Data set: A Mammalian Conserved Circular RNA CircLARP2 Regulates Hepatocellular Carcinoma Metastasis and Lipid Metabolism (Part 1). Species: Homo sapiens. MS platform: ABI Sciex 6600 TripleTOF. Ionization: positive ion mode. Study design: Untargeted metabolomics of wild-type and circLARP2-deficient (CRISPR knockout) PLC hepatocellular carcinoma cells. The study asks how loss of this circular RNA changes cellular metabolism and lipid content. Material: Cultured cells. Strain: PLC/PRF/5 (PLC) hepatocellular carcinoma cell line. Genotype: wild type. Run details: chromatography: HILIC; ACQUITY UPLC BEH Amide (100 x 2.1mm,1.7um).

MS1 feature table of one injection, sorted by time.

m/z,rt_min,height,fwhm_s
152.068,5.80,5.4e3,7
369.109,5.80,4.9e3,5
189.003,5.80,3.4e3,7
303.164,5.80,3.1e3,4
433.124,5.80,2.8e3,6
442.122,5.80,2.6e3,6
519.147,5.80,2.6e3,4
420.144,5.80,2.5e3,4
301.086,5.80,2.4e3,4
330.041,5.80,2.3e3,5
432.060,5.81,1.5e4,5
573.100,5.81,1.4e4,4
213.063,5.81,8.5e3,7
306.994,5.81,6.9e3,4
582.097,5.81,6.0e3,4
323.071,5.81,5.4e3,5
714.137,5.81,5.1e3,5
441.059,5.81,4.8e3,4
98.984,5.81,3.8e3,6
84.062,5.81,3.7e3,7
559.052,5.81,3.3e3,3
345.222,5.81,3.1e3,7
217.115,5.81,3.1e3,6
591.096,5.81,2.8e3,3
584.280,5.81,2.4e3,7
487.102,5.81,2.4e3,4
448.032,5.81,2.3e3,3
112.075,5.83,8.7e3,6
476.225,5.83,5.6e3,5
235.043,5.83,4.1e3,5
942.460,5.83,3.9e3,6
123.053,5.83,2.6e3,18
553.241,5.83,2.3e3,5
589.072,5.83,2.2e3,3
723.139,5.83,2.2e3,4
898.494,5.84,1.5e4,5
920.476,5.84,1.2e4,5
422.101,5.84,9.5e3,5
187.106,5.84,7.5e3,5
482.723,5.84,5.4e3,6
460.742,5.84,5.0e3,4
349.077,5.84,3.7e3,8
471.730,5.84,3.4e3,4
359.191,5.84,3.1e3,5
1007.502,5.84,2.8e3,5
82.052,5.84,2.2e3,7
288.201,5.85,1.4e4,9
402.081,5.85,1.0e4,6
185.103,5.85,9.4e3,6
70.065,5.85,6.6e3,9
307.097,5.85,5.8e3,6
246.107,5.85,4.9e3,6
985.523,5.85,3.0e3,6
543.121,5.85,2.9e3,6
680.828,5.85,2.6e3,3
195.977,5.85,2.5e3,13
399.143,5.86,1.4e4,13
138.065,5.86,7.8e3,6
776.416,5.86,7.0e3,5
116.070,5.86,6.3e3,10
274.090,5.86,5.5e3,5
355.151,5.86,3.5e3,18
261.044,5.86,3.0e3,13
358.056,5.86,2.8e3,6
256.091,5.88,9.1e3,7
111.054,5.88,5.5e3,15
374.204,5.88,3.7e3,6
250.092,5.88,2.6e3,12
72.044,5.88,2.6e3,6
110.071,5.89,1.1e4,8
396.182,5.89,7.5e3,5
240.094,5.89,6.1e3,4
609.166,5.89,3.4e3,4
244.117,5.89,2.2e3,3
157.060,5.91,1.5e4,11
436.229,5.91,1.4e4,6
231.143,5.91,1.1e4,4
327.087,5.91,6.0e3,5
160.107,5.91,5.3e3,5
299.099,5.91,4.7e3,5
257.123,5.91,4.5e3,5
468.130,5.91,4.3e3,6
206.052,5.91,4.0e3,4
601.791,5.91,3.1e3,7
164.092,5.91,2.9e3,7
359.237,5.91,2.6e3,7
590.799,5.91,2.3e3,6
412.157,5.91,2.2e3,4
171.075,5.91,2.2e3,12
435.233,5.92,5.1e3,7
272.124,5.92,4.9e3,4
176.091,5.92,4.2e3,9
400.144,5.92,3.2e3,12
600.380,5.92,2.4e3,5
685.280,5.92,2.3e3,13
365.103,5.93,1.7e4,5
1049.580,5.93,1.2e4,7
381.076,5.93,1.2e4,5
1048.575,5.93,9.6e3,4
471.202,5.93,9.5e3,8
1060.062,5.93,8.8e3,4
1054.067,5.93,7.7e3,4
1059.816,5.93,7.0e3,4
182.090,5.93,5.2e3,4
1060.568,5.93,5.1e3,5
843.861,5.93,4.2e3,4
487.180,5.93,3.7e3,7
200.102,5.93,3.6e3,6
403.226,5.93,3.4e3,6
241.115,5.93,3.3e3,4
843.659,5.93,3.2e3,4
276.118,5.93,3.1e3,5
1071.301,5.93,2.9e3,4
158.080,5.93,2.7e3,7
1035.282,5.93,2.5e3,6
289.084,5.93,2.5e3,5
451.175,5.93,2.5e3,4
1058.317,5.93,2.3e3,3
369.217,5.93,2.3e3,7
839.857,5.93,2.2e3,4
1049.075,5.95,2.0e4,5
1054.317,5.95,1.4e4,4
239.111,5.95,8.5e3,5
266.076,5.95,4.5e3,4
844.059,5.95,4.1e3,4
1065.564,5.95,3.9e3,5
839.463,5.95,3.7e3,5
1065.308,5.95,3.3e3,5
260.194,5.95,3.0e3,8
839.660,5.95,2.9e3,4
1058.564,5.95,2.5e3,4
839.255,5.95,2.3e3,5
1064.054,5.95,2.2e3,3
244.093,5.96,1.0e4,5
316.222,5.96,4.6e3,6
255.083,5.96,4.6e3,6
227.140,5.96,4.2e3,8
72.081,5.96,3.7e3,14
328.112,5.97,4.6e3,5
467.220,5.97,3.3e3,5
811.386,5.97,2.9e3,7
86.059,5.99,1.8e4,7
69.033,5.99,7.2e3,7
385.254,5.99,6.3e3,10
68.049,5.99,2.2e3,7
173.092,6.00,9.3e3,5
274.187,6.00,8.9e3,7
345.224,6.00,2.7e3,5
554.772,6.00,2.5e3,4
329.178,6.02,4.9e3,4
306.158,6.02,2.5e3,6
448.229,6.02,2.3e3,6
283.126,6.03,1.9e4,5
258.109,6.03,1.6e4,4
280.091,6.03,9.0e3,5
296.065,6.03,7.3e3,5
428.202,6.03,6.5e3,4
450.184,6.03,4.7e3,4
305.106,6.03,4.6e3,6
132.101,6.03,3.2e3,7
351.162,6.03,2.6e3,5
466.158,6.03,2.5e3,4
813.046,6.03,2.3e3,9
232.168,6.04,1.6e4,13
446.265,6.04,7.5e3,10
149.025,6.04,7.0e3,7
210.016,6.04,5.6e3,11
204.007,6.04,5.4e3,6
225.990,6.04,5.4e3,5
130.048,6.06,8.0e3,10
446.273,6.06,6.3e3,9
241.964,6.06,3.4e3,5
191.038,6.07,2.8e3,8
128.952,6.07,2.3e3,15
60.080,6.08,6.6e3,6
168.101,6.09,3.5e3,4
145.669,6.10,9.5e3,5
147.076,6.10,4.8e3,9
432.090,6.10,2.3e3,6
150.014,6.11,3.8e3,5
151.047,6.11,2.8e3,8
265.113,6.13,5.8e3,6
169.058,6.13,4.8e3,9
227.099,6.13,4.1e3,5
260.197,6.13,2.9e3,5
365.103,6.14,2.0e4,4
381.076,6.14,1.4e4,4
212.100,6.14,8.8e3,3
192.074,6.14,8.5e3,6
247.166,6.14,6.2e3,7
323.063,6.14,4.9e3,5
291.053,6.14,3.4e3,6
575.126,6.14,2.7e3,5
120.102,6.14,2.5e3,6
243.076,6.14,2.4e3,3
208.045,6.14,2.2e3,5
118.085,6.15,1.5e4,4
106.049,6.15,6.7e3,7
385.218,6.15,5.6e3,5
468.138,6.15,4.9e3,3
